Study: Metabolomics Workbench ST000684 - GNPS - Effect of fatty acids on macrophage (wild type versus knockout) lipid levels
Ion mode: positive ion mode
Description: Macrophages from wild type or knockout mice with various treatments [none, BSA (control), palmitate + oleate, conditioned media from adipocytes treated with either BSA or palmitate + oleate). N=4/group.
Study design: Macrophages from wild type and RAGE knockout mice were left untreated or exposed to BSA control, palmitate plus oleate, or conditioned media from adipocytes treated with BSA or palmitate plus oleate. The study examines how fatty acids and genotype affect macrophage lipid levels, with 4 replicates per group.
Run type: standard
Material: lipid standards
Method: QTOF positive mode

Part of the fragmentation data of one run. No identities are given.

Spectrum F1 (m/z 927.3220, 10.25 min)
927.3151; 999 | 867.5470; 109 | 867.1285; 53 | 867.4473; 53 | 762.9135; 44 | 908.9781; 42 | 909.1739; 42 | 784.6262; 39 | 551.1085; 38 | 867.1908; 35 | 784.5946; 34 | 719.1013; 27 | 579.5320; 24 | 873.9479; 24 | 867.5872; 24 | 846.5851; 23 | 823.6426; 23 | 823.1202; 23 | 467.3819; 22 | 443.2661; 21 | 59.0694; 21 | 657.2251; 21

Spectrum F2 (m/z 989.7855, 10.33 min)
989.7778; 999 | 355.0721; 434 | 371.0989; 411 | 908.5253; 338 | 905.2601; 253 | 445.1207; 203 | 429.0857; 170 | 908.2791; 166 | 281.0500; 155 | 341.0180; 150 | 894.5091; 123 | 822.5249; 115 | 372.1019; 102 | 297.0784; 98 | 357.0678; 87 | 445.1062; 85 | 430.0853; 75 | 954.6349; 74 | 504.1046; 72 | 882.5501; 71 | 223.0663; 67 | 908.5659; 60

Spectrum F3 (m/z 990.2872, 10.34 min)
990.2741; 999 | 355.0722; 318 | 909.5272; 188 | 371.1071; 168 | 955.6197; 153 | 908.2776; 138 | 905.2512; 138 | 429.0850; 127 | 430.0865; 114 | 281.0486; 103 | 445.1286; 95 | 431.0943; 91 | 341.0135; 90 | 445.1016; 81 | 946.2872; 79 | 356.0666; 73 | 373.1027; 71 | 372.1139; 62 | 973.6371; 57 | 357.0586; 55 | 955.8776; 45 | 930.3297; 45

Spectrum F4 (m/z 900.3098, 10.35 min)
900.3108; 999 | 595.8525; 214 | 596.8558; 211 | 611.8772; 128 | 612.8866; 117 | 597.8628; 82 | 613.8848; 35 | 594.8444; 24 | 603.5374; 16 | 610.8810; 15 | 601.5182; 12 | 598.8594; 11

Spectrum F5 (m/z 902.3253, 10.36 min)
902.3213; 999 | 597.8633; 444 | 613.8898; 254 | 598.8689; 37 | 596.8591; 33 | 614.8989; 20

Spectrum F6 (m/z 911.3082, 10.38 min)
911.3079; 999 | 607.8539; 223 | 608.8578; 193 | 606.8459; 190 | 609.8660; 129 | 610.8708; 114 | 611.8782; 84 | 612.8864; 47 | 613.8910; 14 | 605.8374; 11

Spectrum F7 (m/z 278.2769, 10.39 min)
149.0230; 999 | 158.0120; 275 | 205.0867; 138 | 98.9751; 125 | 121.0288; 54

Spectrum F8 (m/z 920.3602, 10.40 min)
920.3471; 999 | 615.8962; 474 | 614.8933; 440 | 613.8907; 227 | 616.9014; 37

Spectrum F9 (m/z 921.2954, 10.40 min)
921.3027; 999 | 615.8973; 192 | 616.9003; 170 | 614.8948; 119 | 613.8903; 37 | 918.3635; 9 | 632.8543; 9 | 633.8607; 8

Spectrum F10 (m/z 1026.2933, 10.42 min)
925.3140; 999 | 1026.2908; 730 | 924.3156; 351 | 355.0666; 147 | 923.3129; 129 | 613.8901; 96 | 614.8940; 87 | 920.2729; 84 | 429.0882; 78 | 281.0484; 77 | 371.0949; 58 | 966.3187; 53 | 612.8911; 53 | 445.1354; 47 | 922.3182; 47 | 614.8686; 46 | 612.8647; 44 | 341.0268; 44 | 919.2755; 44 | 973.2442; 43 | 372.1066; 42

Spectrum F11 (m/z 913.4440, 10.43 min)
609.8657; 999 | 610.8716; 887 | 608.8592; 870 | 611.8781; 647 | 612.8850; 399 | 613.8893; 174 | 607.8533; 94

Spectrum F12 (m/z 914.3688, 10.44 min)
610.8730; 999 | 609.8661; 930 | 611.8789; 839 | 612.8853; 546 | 613.8928; 250 | 608.8602; 127

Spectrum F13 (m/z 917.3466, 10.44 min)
917.3433; 999 | 612.8843; 795 | 613.8905; 645 | 611.8797; 217 | 614.8964; 156

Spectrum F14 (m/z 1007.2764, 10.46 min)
1007.2766; 999 | 922.2943; 728 | 925.3151; 140 | 963.2972; 74

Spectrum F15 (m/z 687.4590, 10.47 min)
392.2837; 999 | 391.2829; 610 | 149.0231; 388 | 279.1564; 245 | 280.1596; 220 | 167.0327; 133 | 150.0259; 132 | 687.4536; 90 | 206.0955; 70 | 279.1726; 69 | 409.3221; 59 | 205.0880; 58 | 261.1517; 43

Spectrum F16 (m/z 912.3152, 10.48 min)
912.3118; 999 | 608.8569; 240 | 609.8643; 215 | 607.8522; 187 | 610.8708; 150 | 611.8771; 111 | 612.8798; 74 | 613.8891; 27 | 606.8474; 17

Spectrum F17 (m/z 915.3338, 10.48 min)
915.3301; 999 | 611.8776; 387 | 610.8714; 363 | 612.8842; 241 | 613.8888; 90 | 609.8622; 39

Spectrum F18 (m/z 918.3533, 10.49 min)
918.3455; 999 | 613.8895; 755 | 612.8846; 134 | 614.8959; 130

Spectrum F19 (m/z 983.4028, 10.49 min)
983.3892; 999 | 925.3071; 199 | 923.3334; 191 | 923.2941; 186 | 613.8983; 168 | 88.1122; 129 | 613.8752; 69 | 924.3069; 63 | 918.2617; 60 | 920.5643; 53 | 924.2934; 49 | 612.8821; 43 | 429.0823; 36 | 923.5562; 32 | 923.2659; 32 | 918.3422; 32 | 917.2573; 32 | 341.0163; 26 | 925.3400; 21 | 614.8854; 17 | 934.6082; 11 | 924.2776; 11

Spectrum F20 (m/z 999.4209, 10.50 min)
999.4209; 999 | 917.2704; 169 | 938.2883; 156 | 613.8950; 132 | 102.1303; 80 | 914.2280; 69 | 939.6136; 47 | 445.1253; 32 | 100.1211; 30 | 153.9364; 28

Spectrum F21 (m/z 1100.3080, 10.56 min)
1100.3096; 999 | 371.1006; 545 | 355.0692; 528 | 445.1190; 315 | 429.0883; 312 | 341.0180; 180 | 281.0502; 162 | 503.1069; 94 | 266.9991; 73 | 372.1011; 61 | 519.1372; 53 | 356.0709; 49 | 297.0804; 45 | 446.1217; 40 | 430.0909; 38 | 223.0633; 30 | 221.0813; 29 | 415.0339; 24

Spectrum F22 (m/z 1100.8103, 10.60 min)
1100.8162; 999 | 355.0681; 337 | 371.1004; 313 | 445.1220; 196 | 429.0909; 166 | 341.0170; 109 | 281.0520; 108 | 356.0692; 75 | 372.1053; 69 | 503.1109; 65 | 446.1258; 52 | 430.0877; 52 | 266.9986; 48 | 1047.7208; 34 | 297.0787; 30 | 415.0324; 27 | 282.0508; 27 | 504.1093; 27 | 1065.7632; 25 | 373.1017; 21 | 519.1352; 19 | 221.0829; 18

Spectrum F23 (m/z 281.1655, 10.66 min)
151.0282; 999 | 150.0261; 786 | 149.0233; 561 | 281.1663; 235 | 207.0934; 180 | 206.0894; 71 | 121.0279; 44

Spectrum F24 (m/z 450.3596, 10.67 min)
59.0632; 999 | 391.2808; 170 | 392.2244; 114 | 60.0692; 112 | 60.0824; 73 | 60.0605; 45 | 88.1152; 40

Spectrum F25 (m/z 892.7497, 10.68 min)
827.6583; 999 | 857.7063; 972 | 892.7433; 775 | 575.3793; 294 | 875.7181; 235 | 323.1001; 172 | 815.6267; 84 | 845.6495; 75 | 845.6912; 46

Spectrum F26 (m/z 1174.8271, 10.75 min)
1174.8300; 999 | 371.1010; 335 | 355.0708; 329 | 445.1191; 208 | 429.0865; 207 | 341.0190; 96 | 372.1029; 89 | 281.0516; 88 | 356.0726; 67 | 430.0907; 65 | 446.1218; 61 | 503.1026; 61 | 266.9984; 46 | 519.1342; 41 | 297.0801; 24 | 221.0849; 24 | 504.1115; 24 | 342.0209; 24 | 223.0643; 22 | 373.0971; 18 | 357.0652; 17 | 282.0529; 16

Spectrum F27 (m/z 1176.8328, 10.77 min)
1176.8285; 999 | 355.0695; 133 | 371.1018; 130 | 445.1193; 74 | 429.0863; 68 | 356.0706; 68 | 372.1011; 62 | 373.0984; 54 | 341.0183; 48 | 430.0896; 47 | 281.0504; 46 | 357.0689; 43 | 431.0865; 39 | 446.1226; 38 | 898.7014; 38 | 447.1201; 38 | 266.9994; 24 | 503.1108; 22 | 282.0523; 21 | 342.0229; 19 | 448.1167; 18 | 301.1419; 18

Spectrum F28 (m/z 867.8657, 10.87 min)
580.5354; 999 | 579.5312; 828 | 582.1184; 52 | 253.2524; 46

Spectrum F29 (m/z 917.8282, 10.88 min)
917.8244; 999 | 613.8908; 190 | 69.0463; 119 | 857.8033; 83 | 827.6643; 37 | 612.8683; 27 | 857.6902; 21 | 899.7751; 15 | 614.9045; 14 | 899.7403; 12 | 857.7409; 12 | 575.3774; 8

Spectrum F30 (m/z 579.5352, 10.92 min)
301.1410; 999 | 579.5338; 825

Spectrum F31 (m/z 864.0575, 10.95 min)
744.6278; 999 | 803.7678; 519 | 579.5325; 361 | 804.4498; 330 | 786.6931; 327 | 846.7113; 315 | 786.6563; 303 | 828.7122; 287 | 564.5422; 277 | 744.4500; 250 | 855.5112; 243 | 846.8556; 242 | 222.0452; 223 | 579.5658; 200 | 828.8269; 192 | 804.1656; 189 | 803.8935; 189 | 621.5076; 166 | 564.4937; 158 | 846.7548; 145 | 828.7518; 144 | 804.5199; 142

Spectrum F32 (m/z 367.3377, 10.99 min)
88.1132; 999 | 89.1163; 340 | 367.3371; 131

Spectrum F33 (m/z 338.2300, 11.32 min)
59.0624; 999 | 60.0831; 235 | 60.0662; 164 | 279.1549; 94 | 149.0233; 86 | 321.3119; 44 | 233.9738; 42

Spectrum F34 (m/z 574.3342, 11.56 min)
279.1582; 999 | 149.0231; 485 | 205.0855; 336 | 574.3367; 61

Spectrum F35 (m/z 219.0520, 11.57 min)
98.9761; 999 | 159.0319; 429 | 158.9959; 117 | 203.1413; 109 | 177.9808; 49 | 54.9882; 43

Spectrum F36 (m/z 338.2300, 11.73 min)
59.0628; 999 | 60.0829; 219 | 60.0654; 151 | 149.0224; 94 | 279.1557; 51 | 321.3136; 48

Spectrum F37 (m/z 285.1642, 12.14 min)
285.1672; 999 | 155.0313; 182 | 226.9963; 126 | 229.1042; 106 | 181.0139; 84 | 165.0032; 55 | 224.9654; 35 | 142.0854; 27 | 225.0537; 25 | 173.0397; 22 | 201.1236; 16 | 88.1144; 15 | 183.9514; 13 | 266.9876; 9 | 268.1418; 8 | 268.1602; 8

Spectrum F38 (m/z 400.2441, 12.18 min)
88.1126; 999 | 400.2469; 636 | 311.2958; 163 | 341.0855; 129 | 382.3102; 85 | 238.9497; 67 | 301.1405; 66 | 340.3607; 61 | 383.1892; 61 | 279.9370; 59 | 339.9554; 57 | 340.1699; 55 | 339.9291; 49 | 355.9892; 46 | 339.9712; 45 | 210.9444; 44 | 220.9246; 43 | 280.9307; 43 | 102.1270; 43 | 382.9567; 41 | 365.3502; 40 | 269.9630; 40

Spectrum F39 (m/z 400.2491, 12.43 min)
88.1130; 999 | 400.2483; 990 | 339.9371; 117 | 311.2911; 108 | 339.9815; 84 | 341.0781; 69 | 210.9461; 66 | 340.3543; 53 | 238.9519; 52 | 269.9570; 43 | 102.1271; 41 | 280.0111; 40 | 344.0371; 40
